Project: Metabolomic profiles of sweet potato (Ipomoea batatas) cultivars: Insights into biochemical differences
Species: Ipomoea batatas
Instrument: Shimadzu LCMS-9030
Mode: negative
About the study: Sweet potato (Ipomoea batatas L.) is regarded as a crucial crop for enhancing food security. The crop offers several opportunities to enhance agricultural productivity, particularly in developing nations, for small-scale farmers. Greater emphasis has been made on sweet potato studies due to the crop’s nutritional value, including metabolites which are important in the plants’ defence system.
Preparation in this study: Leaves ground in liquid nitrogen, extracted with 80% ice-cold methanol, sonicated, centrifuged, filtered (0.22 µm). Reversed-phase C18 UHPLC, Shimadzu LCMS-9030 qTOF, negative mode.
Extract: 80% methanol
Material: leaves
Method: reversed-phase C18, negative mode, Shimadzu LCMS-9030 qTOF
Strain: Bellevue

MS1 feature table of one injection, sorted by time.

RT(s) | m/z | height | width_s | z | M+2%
414 | 573.4608 | 9.0e2 | 2 | - | -
414 | 574.3519 | 1.4e3 | 2 | - | -
414 | 579.6736 | 1.0e3 | 2 | - | -
415 | 579.8726 | 2.8e3 | 3 | - | -
415 | 573.2874 | 1.1e3 | 3 | - | -
415 | 572.1938 | 9.3e2 | 6 | - | -
415 | 579.6218 | 1.4e3 | 2 | - | -
415 | 575.2944 | 1.3e3 | 3 | - | -
415 | 576.8274 | 9.5e2 | 2 | - | -
415 | 605.2285 | 1.4e3 | 6 | 1 | -
416 | 576.8608 | 1.2e3 | 3 | - | -
416 | 552.3039 | 2.3e3 | 6 | - | -
416 | 580.9565 | 1.1e3 | 2 | - | -
416 | 506.3072 | 1.9e3 | 6 | - | -
416 | 576.8774 | 1.1e3 | 2 | - | -
416 | 516.3276 | 9.3e2 | 6 | - | -
416 | 579.8346 | 1.6e3 | 4 | - | -
417 | 515.3239 | 2.6e3 | 7 | - | -
417 | 574.3013 | 1.1e3 | 2 | - | -
417 | 647.2618 | 3.2e3 | 22 | - | -
417 | 576.9665 | 1.6e3 | 2 | - | -
417 | 615.2494 | 1.1e3 | 6 | - | -
417 | 580.1182 | 1.8e3 | 2 | - | -
417 | 579.8882 | 3.2e3 | 2 | - | -
417 | 553.3005 | 2.2e3 | 1 | - | -
417 | 579.8205 | 1.2e3 | 2 | - | -
418 | 579.9133 | 2.1e3 | 3 | - | -
418 | 579.8740 | 1.9e3 | 3 | - | -
418 | 580.2015 | 1.3e3 | 2 | - | -
418 | 279.2334 | 1.0e3 | 7 | - | -
418 | 279.1639 | 1.8e3 | 8 | - | -
418 | 594.3918 | 9.4e2 | 2 | - | -
418 | 474.3779 | 1.4e3 | 3 | - | -
418 | 697.2288 | 1.2e3 | 23 | - | -
419 | 561.4665 | 2.7e3 | 2 | - | -
419 | 693.1996 | 2.6e3 | 5 | 1 | -
419 | 542.2516 | 1.5e3 | 9 | - | -
419 | 594.9352 | 1.3e3 | 2 | - | -
419 | 577.7245 | 1.3e3 | 2 | - | -
419 | 621.2394 | 1.1e3 | 5 | - | -
420 | 613.3010 | 1.2e3 | 7 | - | -
420 | 554.3022 | 1.1e3 | 6 | - | -
420 | 594.3998 | 1.9e3 | 4 | - | -
420 | 577.9186 | 1.6e3 | 3 | - | -
421 | 594.1622 | 9.1e2 | 2 | - | -
421 | 506.2619 | 2.4e3 | 8 | 1 | -
421 | 579.8897 | 1.4e3 | 2 | - | -
421 | 679.3932 | 1.3e3 | 5 | - | -
421 | 577.6748 | 1.6e3 | 2 | - | -
421 | 433.2285 | 2.3e3 | 14 | - | -
422 | 578.2170 | 2.0e3 | 2 | - | -
422 | 577.9367 | 1.7e3 | 2 | - | -
422 | 579.8389 | 1.5e3 | 4 | - | -
422 | 295.2281 | 9.9e2 | 5 | - | -
422 | 593.1427 | 2.2e3 | 2 | - | -
422 | 594.3876 | 1.0e3 | 3 | - | -
422 | 593.5326 | 9.9e2 | 5 | - | -
422 | 384.2757 | 9.8e2 | 6 | - | -
422 | 578.0960 | 2.0e3 | 3 | - | -
422 | 578.3801 | 1.3e3 | 2 | - | -
422 | 715.3696 | 1.2e3 | 5 | - | -
422 | 577.8469 | 2.1e3 | 2 | - | -
422 | 577.7902 | 1.4e3 | 2 | - | -
422 | 577.8204 | 2.0e3 | 1 | - | -
422 | 863.3890 | 1.8e3 | 15 | 1 | -
422 | 578.6185 | 1.2e3 | 2 | 3 | -
422 | 577.4987 | 1.0e3 | 3 | - | -
423 | 577.5923 | 1.1e3 | 1 | - | -
423 | 811.3467 | 1.4e3 | 5 | 1 | -
423 | 577.5262 | 1.5e3 | 3 | - | -
423 | 531.1466 | 1.4e3 | 10 | - | -
423 | 593.1105 | 1.1e3 | 2 | - | -
423 | 543.1476 | 1.2e3 | 10 | - | -
423 | 621.2526 | 1.0e3 | 3 | - | -
424 | 578.2107 | 1.7e3 | 1 | 3 | -
424 | 593.1977 | 1.1e3 | 3 | - | -
424 | 499.2693 | 1.9e3 | 7 | 1 | -
424 | 616.3028 | 9.2e2 | 7 | - | -
424 | 511.2088 | 1.6e3 | 11 | - | -
424 | 578.0626 | 1.2e3 | 2 | - | -
424 | 499.2088 | 2.2e3 | 13 | - | -
424 | 764.5290 | 1.9e3 | 8 | - | -
424 | 766.5276 | 1.5e3 | 8 | - | -
425 | 566.3382 | 1.9e3 | 9 | - | -
425 | 577.1980 | 1.4e3 | 3 | 3 | -
425 | 515.2003 | 1.8e3 | 15 | 2 | -
425 | 997.5530 | 9.5e2 | 5 | - | -
425 | 995.5458 | 3.4e3 | 6 | - | -
425 | 554.3036 | 1.8e3 | 9 | - | -
425 | 637.2646 | 1.2e3 | 8 | - | -
426 | 985.5174 | 2.6e3 | 5 | - | -
426 | 701.3564 | 2.2e3 | 9 | - | -
426 | 519.2737 | 1.9e3 | 12 | - | -
426 | 353.2010 | 3.8e3 | 9 | - | -
426 | 996.5496 | 1.8e3 | 6 | - | -
426 | 762.5305 | 1.5e3 | 8 | - | -
426 | 531.3192 | 2.9e3 | 6 | 1 | -
426 | 650.2784 | 1.6e3 | 7 | - | -
426 | 621.2496 | 1.0e3 | 1 | - | -
426 | 986.5211 | 1.4e3 | 5 | 1 | -
426 | 593.4081 | 1.3e3 | 4 | - | -
427 | 632.3199 | 2.0e3 | 8 | - | -
427 | 636.2623 | 2.0e3 | 9 | - | -
427 | 419.2211 | 3.1e3 | 10 | - | -
427 | 702.3594 | 1.1e3 | 10 | - | -
428 | 556.3017 | 1.1e3 | 8 | - | -
428 | 527.3002 | 1.6e3 | 5 | - | -
428 | 569.2742 | 9.2e2 | 7 | - | -
428 | 622.2413 | 1.7e3 | 4 | - | -
429 | 443.3448 | 1.1e3 | 2 | - | -
429 | 577.1398 | 1.4e3 | 1 | - | -
429 | 897.4277 | 1.3e3 | 4 | - | -
429 | 993.4039 | 1.9e3 | 5 | - | -
429 | 907.4586 | 1.7e3 | 5 | - | -
429 | 379.1570 | 1.0e3 | 5 | - | -
429 | 443.3598 | 1.0e3 | 1 | - | -
429 | 420.2243 | 9.5e2 | 6 | - | -
430 | 621.2376 | 3.1e3 | 5 | - | -
430 | 275.1689 | 1.4e3 | 9 | - | -
430 | 994.4073 | 1.1e3 | 4 | - | -
430 | 513.3219 | 9.8e2 | 5 | - | -
431 | 579.1959 | 2.1e3 | 1 | - | -
431 | 375.1855 | 1.6e3 | 5 | - | -
431 | 587.3447 | 1.3e3 | 4 | - | -
432 | 579.1442 | 3.5e3 | 2 | - | -
432 | 580.1037 | 1.6e3 | 1 | - | -
432 | 579.8095 | 1.4e3 | 1 | - | -
432 | 719.2041 | 9.5e2 | 6 | 1 | -
432 | 579.9541 | 1.3e3 | 5 | - | -
432 | 596.9195 | 1.2e3 | 2 | - | -
432 | 579.5363 | 1.9e3 | 3 | 2 | -
432 | 581.4311 | 1.7e3 | 2 | - | -
432 | 580.8695 | 1.0e3 | 4 | - | -
432 | 637.2414 | 2.0e3 | 9 | 1 | -
432 | 595.1432 | 1.8e3 | 2 | 2 | -
432 | 595.2217 | 1.3e3 | 1 | - | -
432 | 581.3792 | 9.1e2 | 5 | - | -
433 | 579.9961 | 2.0e3 | 3 | - | -
433 | 580.9523 | 1.5e3 | 10 | - | -
433 | 580.7210 | 1.4e3 | 2 | - | -
433 | 595.1927 | 1.3e3 | 3 | - | -
433 | 271.2280 | 1.5e3 | 5 | - | -
433 | 696.2183 | 1.3e3 | 5 | - | -
433 | 653.2524 | 1.1e3 | 6 | - | -
433 | 478.2952 | 9.5e2 | 5 | - | -
433 | 580.2019 | 3.1e3 | 2 | - | -
433 | 869.3757 | 2.7e3 | 12 | 1 | -
433 | 596.4120 | 2.2e3 | 3 | - | -
433 | 579.9245 | 2.0e3 | 2 | - | -
433 | 581.4113 | 1.9e3 | 4 | - | -
433 | 580.5995 | 1.5e3 | 2 | - | -
433 | 595.5458 | 1.3e3 | 2 | 3 | -
433 | 581.4621 | 1.2e3 | 8 | - | -
433 | 596.5421 | 1.1e3 | 3 | - | -
433 | 580.1354 | 2.7e3 | 1 | - | -
433 | 580.8396 | 1.4e3 | 10 | - | -
433 | 699.2448 | 1.1e3 | 5 | - | -
433 | 581.0082 | 1.1e3 | 4 | - | -
433 | 579.6425 | 1.0e3 | 5 | - | -
433 | 596.9490 | 1.0e3 | 7 | - | -
433 | 580.0635 | 1.0e3 | 3 | - | -
434 | 580.1679 | 3.2e3 | 1 | - | -
434 | 579.5523 | 2.5e3 | 2 | - | -
434 | 579.7871 | 1.2e3 | 2 | - | -
434 | 580.0849 | 1.1e3 | 3 | - | -
434 | 733.2187 | 9.8e2 | 5 | 1 | -
434 | 595.9290 | 1.8e3 | 2 | - | -
434 | 595.9947 | 1.0e3 | 2 | - | -
434 | 595.6295 | 1.3e3 | 2 | - | -
434 | 735.2103 | 1.2e3 | 5 | - | -
434 | 596.5594 | 1.2e3 | 1 | 3 | -
434 | 679.2109 | 1.1e3 | 6 | - | -
434 | 596.9790 | 1.0e3 | 5 | - | -
434 | 596.8050 | 9.1e2 | 6 | - | -
435 | 596.4499 | 3.8e3 | 2 | - | -
435 | 596.1930 | 1.8e3 | 3 | - | -
435 | 597.0079 | 1.7e3 | 1 | - | -
435 | 580.1136 | 1.6e3 | 2 | - | -
435 | 579.6017 | 1.5e3 | 3 | - | -
435 | 579.6704 | 1.1e3 | 1 | - | -
435 | 695.2154 | 2.5e3 | 5 | - | -
435 | 596.2365 | 1.8e3 | 2 | - | -
435 | 596.0489 | 1.5e3 | 2 | - | -
435 | 597.0360 | 1.4e3 | 3 | - | -
435 | 581.0714 | 1.2e3 | 3 | - | -
435 | 596.8667 | 1.2e3 | 3 | - | -
435 | 596.5077 | 1.0e3 | 2 | - | -
435 | 697.2172 | 1.0e3 | 5 | - | -
435 | 579.5891 | 9.6e2 | 2 | - | -
435 | 580.1466 | 2.8e3 | 1 | - | -
435 | 596.1272 | 2.1e3 | 3 | - | -
435 | 595.6191 | 1.3e3 | 3 | - | -
435 | 595.5255 | 1.2e3 | 2 | - | -
435 | 581.5278 | 9.4e2 | 9 | - | -
435 | 595.9629 | 1.4e3 | 2 | - | -
435 | 581.4352 | 1.1e3 | 3 | - | -
435 | 596.8337 | 9.6e2 | 8 | - | -
435 | 579.2163 | 2.3e3 | 4 | - | -
435 | 595.5574 | 1.6e3 | 3 | - | -
435 | 583.2886 | 1.6e3 | 11 | - | -
